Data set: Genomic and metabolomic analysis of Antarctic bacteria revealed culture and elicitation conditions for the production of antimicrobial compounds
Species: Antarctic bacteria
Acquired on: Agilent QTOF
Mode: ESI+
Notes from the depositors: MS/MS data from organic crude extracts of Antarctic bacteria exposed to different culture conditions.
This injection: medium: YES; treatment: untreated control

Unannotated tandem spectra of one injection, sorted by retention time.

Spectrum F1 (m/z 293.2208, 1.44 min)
strong (>30%): 293.223
medium (5-30%): 164.140 206.154
weak (<5%): 84.077 137.093 147.091 152.101 156.138 181.103 194.041 207.139 207.160 208.157 220.012 226.014 248.120 251.208 252.221 275.170 276.123 277.199 279.067

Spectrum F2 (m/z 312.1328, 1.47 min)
strong (>30%): 156.044 295.069 296.071
medium (5-30%): 108.013 111.006 140.045 142.020 163.978 177.031 188.034 197.082 199.056 213.009 215.061 220.045 226.013 227.013 235.070 239.079 268.079 276.120 287.143

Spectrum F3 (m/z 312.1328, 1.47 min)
strong (>30%): 156.046 295.074
medium (5-30%): 138.022 146.026 157.048 168.042 170.066 188.034 214.049 223.051 239.085 269.090 296.073
weak (<5%): 82.033 150.019 156.100 177.017 195.057 212.038 228.124 252.081 266.104

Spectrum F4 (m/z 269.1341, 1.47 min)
strong (>30%): 111.011 113.025 181.050
medium (5-30%): 58.966 103.018 112.010 144.047 151.993 182.049 183.063 194.081 200.968 214.049 222.070 225.088 226.086 228.028 241.106 244.093 252.029 253.034 253.068

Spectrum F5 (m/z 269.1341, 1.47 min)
strong (>30%): 111.010 113.025 181.049
medium (5-30%): 74.030 85.034 88.044 96.009 105.036 112.011 130.029 131.098 153.961 172.069 181.097 182.079 183.029 197.094 225.087 226.068 252.194 254.015 254.119

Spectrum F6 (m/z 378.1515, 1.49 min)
strong (>30%): 243.055
medium (5-30%): 244.060
weak (<5%): 69.007 81.042 90.005 135.035 168.013 168.065 172.052 200.046 239.145 245.060 255.038 257.068 259.077 335.124 335.140 360.112 361.145

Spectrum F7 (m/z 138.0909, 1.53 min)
strong (>30%): 54.040 55.047 56.042 59.038 68.042 69.026 70.027 82.055 94.057 96.074 97.071 123.088
medium (5-30%): 67.048 69.059 70.056 71.026 71.043 83.054 84.038 91.046 95.073 98.050

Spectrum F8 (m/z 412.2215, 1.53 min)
strong (>30%): 370.203 371.206
medium (5-30%): 96.069 107.036 262.138 337.221 396.155
weak (<5%): 85.052 148.103 247.132

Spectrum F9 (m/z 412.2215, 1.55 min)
strong (>30%): 370.210
medium (5-30%): 238.093 371.213 412.218
weak (<5%): 84.079 86.094 107.045 113.034 114.125 136.074 141.086 154.091 155.118 252.058 269.112 286.159 354.178 372.211 384.108 396.118

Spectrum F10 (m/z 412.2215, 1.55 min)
strong (>30%): 84.077 85.039 96.080 136.075 162.125 370.207
medium (5-30%): 92.056 109.085 110.091 113.029 119.046 121.071 122.090 134.094 137.074 146.056 150.130 152.092 163.082 165.103 230.114 275.135

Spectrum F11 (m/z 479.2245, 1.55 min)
strong (>30%): 138.053 196.091 293.143 294.147
medium (5-30%): 98.057 109.087 128.048 139.055 162.120 166.045 190.113 195.156 197.095 210.051 227.074 265.156 269.084 307.199 324.144 329.132 338.224 437.218

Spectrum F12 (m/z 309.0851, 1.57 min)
strong (>30%): 291.068 309.081
medium (5-30%): 263.075 292.072
weak (<5%): 109.063 111.073 121.058 126.092 137.092 166.027 206.083 241.140 263.038 264.079 264.097 267.160 275.200 280.186 291.112 291.187 293.076 294.170

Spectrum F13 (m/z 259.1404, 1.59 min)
strong (>30%): 57.051 61.030 69.091 70.086 92.943 99.122 103.062 115.074 118.082 124.061 135.113 138.066 147.085 149.089 154.085 155.109 160.134 172.136 178.088 203.127 204.122 213.085

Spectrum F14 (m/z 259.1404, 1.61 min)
strong (>30%): 56.067 65.057 86.081 120.105 157.165 160.086 163.112 171.066 176.091 189.037 189.077 193.097 201.077 214.157 216.079 221.090 229.155 233.130 234.103 244.066
medium (5-30%): 122.104 177.128

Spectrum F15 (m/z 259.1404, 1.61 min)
strong (>30%): 55.957 68.069 77.061 80.072 115.074 169.096 217.107
medium (5-30%): 73.048 86.078 96.067 104.049 105.089 141.080 142.060 144.099 156.100 159.098 159.126 173.130 183.113 187.142 232.154

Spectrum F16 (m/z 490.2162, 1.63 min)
strong (>30%): 385.162
medium (5-30%): 162.111 204.123 386.164 387.171 472.199 473.199
weak (<5%): 116.054 163.115 205.133 225.142 335.220 343.148 354.185 405.164

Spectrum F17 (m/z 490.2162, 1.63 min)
strong (>30%): 162.115 204.125
medium (5-30%): 205.124 385.159 472.192
weak (<5%): 136.083 163.116 190.104 221.156 231.131 336.173 343.158 354.181 354.222 367.152 386.163 393.096 403.174 430.193 473.202

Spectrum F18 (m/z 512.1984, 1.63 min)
strong (>30%): 128.017 376.165 407.154 482.155
medium (5-30%): 71.058 174.056 229.138 243.132 346.133 399.201 408.145 410.218 426.144 426.172 450.179 468.184 476.141 510.098

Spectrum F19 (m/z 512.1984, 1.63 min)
strong (>30%): 243.131 289.135 376.168
medium (5-30%): 139.087 140.054 159.049 162.118 227.135 244.124 245.123 280.134 290.134 318.107 330.188 378.174 381.128 450.203 463.103
weak (<5%): 188.056 205.126 271.098 288.924

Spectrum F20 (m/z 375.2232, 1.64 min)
strong (>30%): 184.035 245.151 287.156 288.159
medium (5-30%): 86.082 107.074 112.062 123.028 149.084 164.118 183.073 212.027 212.070 215.093 243.137 244.072 275.179 288.103 300.147 305.116 315.207 346.185

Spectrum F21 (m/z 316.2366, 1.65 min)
strong (>30%): 111.060 150.057 164.110 206.119 274.193
medium (5-30%): 69.041 70.036 96.051 108.048 121.053 138.056 165.115 178.104 179.064 189.045 203.057 231.086 249.073 267.136 275.196 301.123 302.124

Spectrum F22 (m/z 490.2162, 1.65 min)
strong (>30%): 204.104 385.141 386.141 472.178 490.212
medium (5-30%): 92.032 140.038 162.095 201.027 204.181 207.026 257.032 303.044 333.098 335.036 403.165 404.158 407.090 410.173 430.154 473.181 475.188

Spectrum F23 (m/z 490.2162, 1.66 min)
strong (>30%): 130.973 136.990 148.983 162.093 204.104 235.018
medium (5-30%): 144.050 160.007 163.098 164.034 176.028 188.027 190.017 190.991 197.066 205.112 221.091 277.119 281.064 286.103 348.162 402.109

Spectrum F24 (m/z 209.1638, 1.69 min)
strong (>30%): 72.038 72.074 96.072 114.083 150.120
medium (5-30%): 60.036 73.076 81.049 91.048 98.090 108.072 115.087 136.096 137.011 138.076 139.077 151.120 152.026 167.141 168.148 193.063 195.050

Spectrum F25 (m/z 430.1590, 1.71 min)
strong (>30%): 194.076 294.139 430.153
medium (5-30%): 101.069 101.107 122.085 137.018 141.094 158.125 192.059 211.104 233.087 237.119 238.077 250.113 276.129 277.111 295.144
weak (<5%): 75.086 109.063 142.099 211.068

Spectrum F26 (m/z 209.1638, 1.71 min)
strong (>30%): 55.055 72.076 77.031 79.049 94.060 107.066 110.078 120.078 140.995
medium (5-30%): 60.039 67.049 68.052 73.081 86.089 96.079 125.035 193.063
weak (<5%): 116.894

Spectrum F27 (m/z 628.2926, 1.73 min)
strong (>30%): 628.292
weak (<5%): 104.066 139.091 152.105 190.046 253.121 266.140 303.126 305.135 340.132 353.212 374.132 396.019 415.492 416.151 418.175 442.217 469.199 515.218 554.248 569.236 614.281

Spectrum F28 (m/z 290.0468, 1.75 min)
strong (>30%): 244.030 245.032
medium (5-30%): 68.986 103.075 200.055 210.050 211.041 229.019 246.021 275.085
weak (<5%): 175.077 219.087 228.007 256.988

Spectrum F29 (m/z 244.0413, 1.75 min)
strong (>30%): 77.028 105.022
medium (5-30%): 54.024 79.041 89.027 101.028 104.035 115.041 127.044 128.015 133.018 133.037 154.054 171.009 172.022 177.002 187.087 188.990 199.012 210.049 216.001 216.999

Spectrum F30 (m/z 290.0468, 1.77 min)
strong (>30%): 244.003
medium (5-30%): 57.002 93.130 127.051 171.986 245.002 245.147 246.009 250.033
weak (<5%): 204.104
